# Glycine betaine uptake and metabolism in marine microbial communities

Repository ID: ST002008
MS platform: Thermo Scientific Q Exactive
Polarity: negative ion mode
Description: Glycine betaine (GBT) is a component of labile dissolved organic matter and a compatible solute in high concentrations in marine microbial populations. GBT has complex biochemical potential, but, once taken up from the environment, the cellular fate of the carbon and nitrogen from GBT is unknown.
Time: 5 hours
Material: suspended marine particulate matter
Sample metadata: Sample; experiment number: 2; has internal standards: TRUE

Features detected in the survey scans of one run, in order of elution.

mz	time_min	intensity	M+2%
122.0236	3.55	1.7e5	-
336.3274	3.55	1.4e5	-
80.9155	3.55	1.4e5	-
137.9395	3.55	1.4e5	-
186.0062	3.56	4.9e5	-
96.0079	3.58	1.1e5	-
61.0165	3.60	9.6e5	-
188.9387	3.60	1.7e5	-
122.9663	3.60	1.5e5	-
60.9825	3.63	1.1e6	-
213.5132	3.69	2.0e5	-
60.9823	3.72	8.8e5	-
63.9994	3.74	1.5e5	-
239.1397	3.74	1.3e5	-
141.0003	3.74	1.2e5	-
61.0173	3.75	6.0e5	-
60.9565	3.75	3.4e5	-
96.9762	3.75	1.6e5	-
60.8694	3.77	7.3e5	-
128.0341	3.77	1.4e5	-
61.9980	3.78	2.0e5	-
227.2012	3.78	1.5e5	-
87.0187	3.78	1.5e5	-
172.9571	3.78	1.0e5	-
122.0236	3.80	1.5e5	-
88.0027	3.80	1.4e5	-
159.0666	3.81	1.1e6	-
186.0778	3.81	1.1e6	-
148.0505	3.81	9.8e5	-
163.0615	3.81	9.5e5	-
136.0504	3.81	8.2e5	-
134.0349	3.81	8.1e5	-
147.0665	3.81	8.1e5	-
150.0662	3.81	8.1e5	-
144.0556	3.81	7.5e5	-
172.0619	3.81	7.1e5	-
198.0778	3.81	6.8e5	-
162.0663	3.81	6.8e5	-
173.0822	3.81	6.7e5	-
175.0617	3.81	6.4e5	-
177.0773	3.81	6.3e5	-
146.0713	3.81	5.7e5	-
122.0347	3.81	5.4e5	-
96.0555	3.81	4.6e5	-
162.0774	3.81	4.5e5	-
200.0934	3.81	4.0e5	-
161.0822	3.81	3.9e5	-
216.0885	3.81	3.8e5	-
121.0396	3.81	3.7e5	-
173.0459	3.81	3.4e5	-
108.0554	3.81	3.3e5	-
149.0458	3.81	3.1e5	-
119.0238	3.81	3.1e5	-
190.0728	3.81	3.1e5	-
174.0776	3.81	2.9e5	-
108.0190	3.81	2.8e5	-
135.0664	3.81	2.7e5	-
122.9663	3.81	1.7e5	-
74.0234	3.81	1.6e5	-
167.0567	3.81	1.0e5	-
114.9350	3.83	5.9e5	-
227.8334	3.83	2.4e5	-
61.0049	3.83	1.9e5	-
99.9246	3.84	1.1e5	-
72.0078	3.86	1.5e5	-
357.0618	3.86	1.3e5	-
205.1592	3.88	2.7e5	-
137.9394	3.89	1.5e5	-
92.0241	3.91	8.7e5	-
68.0129	3.91	7.5e5	-
82.0285	3.91	7.4e5	-
111.0552	3.91	6.0e5	-
110.0347	3.91	5.2e5	-
124.0504	3.91	5.0e5	-
138.0661	3.91	4.5e5	-
95.0238	3.91	3.8e5	-
97.0395	3.91	2.7e5	-
61.0083	3.91	2.1e5	-
311.1687	3.92	1.8e5	-
93.0081	3.92	1.7e5	-
60.9841	3.95	8.9e5	-
61.0367	3.95	2.0e5	-
210.0780	3.95	1.5e5	-
96.9588	3.95	1.5e5	-
238.1279	3.95	9.9e4	-
61.0166	3.97	9.9e5	-
316.7389	3.97	3.0e5	-
87.0187	3.98	1.1e5	-
194.0755	3.98	1.0e5	-
239.1129	3.98	1.0e5	-
188.9388	4.00	1.1e5	-
61.0267	4.02	3.3e5	-
211.8820	4.02	1.1e5	-
132.0553	4.03	9.3e5	-
76.9867	4.03	3.7e5	-
89.0231	4.05	1.3e5	-
111.0552	4.06	8.7e5	-
82.0285	4.06	8.6e5	-
81.0445	4.06	8.1e5	-
123.0552	4.06	7.8e5	-
136.0504	4.06	7.1e5	-
173.0821	4.06	4.2e5	-
99.0188	4.06	3.8e5	-
97.0395	4.06	3.4e5	-
100.0392	4.08	1.6e5	-
325.1842	4.08	1.4e5	-
115.0253	4.09	1.0e6	-
61.0010	4.11	1.2e6	-
560.8757	4.11	2.7e5	-
63.9912	4.11	2.6e5	-
115.0388	4.12	4.1e5	-
227.8300	4.12	2.4e5	-
103.0388	4.12	9.7e4	-
209.9485	4.14	1.1e6	15
60.8694	4.14	5.4e5	-
116.9333	4.14	4.2e5	-
249.9699	4.14	3.7e5	-
146.9649	4.17	9.6e5	-
61.0085	4.17	1.5e5	-
114.9350	4.19	5.6e5	-
146.0349	4.19	2.0e5	-
63.9994	4.19	1.8e5	-
61.0029	4.20	2.7e5	-
61.9831	4.20	2.1e5	-
87.0075	4.20	1.8e5	-
239.1395	4.20	8.7e4	-
118.0399	4.23	5.8e5	-
145.0509	4.25	1.1e6	-
120.0555	4.25	9.9e5	-
81.0445	4.25	8.6e5	-
136.0505	4.25	8.5e5	-
105.0445	4.25	8.4e5	-
148.0505	4.25	6.7e5	-
124.0504	4.25	6.6e5	-
123.0552	4.25	6.4e5	-
82.0285	4.25	6.4e5	-
150.0662	4.25	6.3e5	-
159.0667	4.25	6.2e5	-
134.0348	4.25	5.5e5	-
95.0238	4.25	5.4e5	-
114.9349	4.25	5.0e5	-
110.0347	4.25	4.9e5	-
107.0239	4.25	3.6e5	-
138.0661	4.25	3.2e5	-
134.0714	4.25	3.0e5	-
65.9971	4.25	2.6e5	-
123.0664	4.25	2.5e5	-
108.0191	4.25	2.4e5	-
161.0460	4.25	2.0e5	-
113.0344	4.25	1.5e5	-
128.0341	4.25	1.0e5	-
60.8694	4.26	6.9e5	-
61.0166	4.28	1.1e6	-
147.0666	4.28	6.0e5	-
162.0775	4.28	3.4e5	-
149.0459	4.28	2.3e5	-
61.0049	4.28	2.0e5	-
194.0753	4.28	1.9e5	-
129.0545	4.28	1.4e5	-
214.0800	4.30	2.2e5	-
121.0507	4.33	1.1e6	-
171.0667	4.33	1.1e6	-
131.0352	4.33	1.1e6	-
105.0446	4.33	9.9e5	-
157.0509	4.33	9.7e5	-
133.0508	4.33	8.6e5	-
118.0399	4.33	8.3e5	-
186.0778	4.33	8.1e5	-
163.0616	4.33	8.0e5	-
162.0664	4.33	5.3e5	-
198.0778	4.33	4.6e5	-
172.0620	4.33	4.5e5	-
146.0714	4.33	4.4e5	-
190.0727	4.33	3.6e5	-
116.0242	4.33	3.5e5	-
187.0618	4.33	3.1e5	-
61.0361	4.33	3.1e5	-
216.0886	4.33	2.6e5	-
135.0665	4.33	2.4e5	-
173.0459	4.33	1.8e5	-
111.0187	4.33	1.6e5	-
199.1697	4.34	3.3e5	-
102.0548	4.34	1.3e5	-
207.0870	4.37	1.1e5	-
96.9588	4.39	1.5e5	-
129.0596	4.39	9.5e4	-
114.9350	4.40	5.7e5	-
311.1688	4.42	1.7e5	-
123.9008	4.42	1.1e5	-
145.0509	4.44	1.0e6	-
120.0555	4.44	8.7e5	-
121.0507	4.44	8.2e5	-
130.0399	4.44	7.5e5	-
92.0241	4.44	7.2e5	-
65.0133	4.44	7.1e5	-
105.0446	4.44	6.8e5	-
134.0349	4.44	5.5e5	-
111.0551	4.44	4.3e5	-
134.0712	4.44	2.3e5	-
60.9666	4.45	9.2e5	-
